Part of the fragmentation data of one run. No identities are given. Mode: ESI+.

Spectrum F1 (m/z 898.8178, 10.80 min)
strong (>30%): 898.808
medium (5-30%): 551.539 881.797 577.554 625.547 611.539
weak (<5%): 549.526 639.536 597.514 597.539 523.514 599.541 627.535 613.551 313.249 653.561 613.514

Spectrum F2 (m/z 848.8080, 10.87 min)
strong (>30%): 549.518 575.534 577.523 563.536
medium (5-30%): 831.777 589.539 551.533 537.530 535.505 579.530 825.817 547.502
weak (<5%): 561.512 591.562 537.512

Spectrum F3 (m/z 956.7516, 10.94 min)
strong (>30%): 655.563 939.835 607.564
medium (5-30%): 683.594 579.531 871.772 956.749 315.266 627.533 657.580
weak (<5%): 605.546 341.304 297.257 343.300 633.578

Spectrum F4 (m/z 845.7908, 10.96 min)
strong (>30%): 845.787 563.539 589.555
medium (5-30%): 591.573 577.518 603.536
weak (<5%): 565.560

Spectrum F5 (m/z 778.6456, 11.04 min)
strong (>30%): 743.622 778.656 473.332
medium (5-30%): 221.045 461.297 761.765 725.606 761.636 693.448 731.588 387.297 761.806 637.557
weak (<5%): 701.590 663.631 761.742 491.332 193.016 116.144 715.418 237.041 579.539

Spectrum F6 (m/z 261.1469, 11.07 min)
strong (>30%): 98.977 242.970 140.997 220.088 219.095
medium (5-30%): 159.035 99.979 160.034 140.001 99.984 243.125 201.054 88.110 177.073 159.999 159.126 91.052

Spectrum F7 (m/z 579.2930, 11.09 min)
strong (>30%): 301.140
medium (5-30%): 579.289

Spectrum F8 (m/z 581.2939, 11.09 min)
strong (>30%): 302.145 303.143 301.141
weak (<5%): 88.114

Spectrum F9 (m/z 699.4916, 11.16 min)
strong (>30%): 699.491
medium (5-30%): 579.536 601.515
weak (<5%): 369.355 697.248 120.963 601.577 370.348 369.330 592.385

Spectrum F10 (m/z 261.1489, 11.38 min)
strong (>30%): 98.975 242.969 160.039 201.063 159.032
medium (5-30%): 141.007 139.999 200.922 198.916 159.998 159.906 164.957 99.978 140.990 158.994 140.963 88.112 178.068 219.090 201.093 219.063 200.027 97.992 201.027 102.126 244.137 158.010 142.035

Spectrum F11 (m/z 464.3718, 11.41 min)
strong (>30%): 464.372 74.098
medium (5-30%): 88.115 301.142
weak (<5%): 447.127 447.379 186.165 149.022 359.971 313.265 377.140 431.072 89.119

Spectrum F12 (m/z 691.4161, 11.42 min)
strong (>30%): 413.266 301.141 691.421

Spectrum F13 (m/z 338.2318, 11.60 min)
strong (>30%): 59.062 60.083
medium (5-30%): 60.066 149.023 321.317 88.113 279.162
weak (<5%): 255.145 205.088 84.081

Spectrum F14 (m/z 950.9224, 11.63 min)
strong (>30%): 950.912
medium (5-30%): 677.647 551.499 691.667 565.520 663.627
weak (<5%): 649.617 537.486 705.680 579.523 579.548 947.853

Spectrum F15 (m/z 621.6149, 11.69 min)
strong (>30%): 621.616
weak (<5%): 523.524 526.228 413.270 527.901 526.910 327.078 561.955 517.947 277.223 525.901 523.488 544.911 301.149 499.943 71.087 556.270 561.929 543.828 85.103 604.298 561.230 544.927 311.300 57.036 604.495 523.467 231.060

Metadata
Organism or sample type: Mus musculus
Sample: treatment: adipocyte conditioned medium, BSA; genotype: wild type; method: QTOF positive mode; material: macrophages
Project: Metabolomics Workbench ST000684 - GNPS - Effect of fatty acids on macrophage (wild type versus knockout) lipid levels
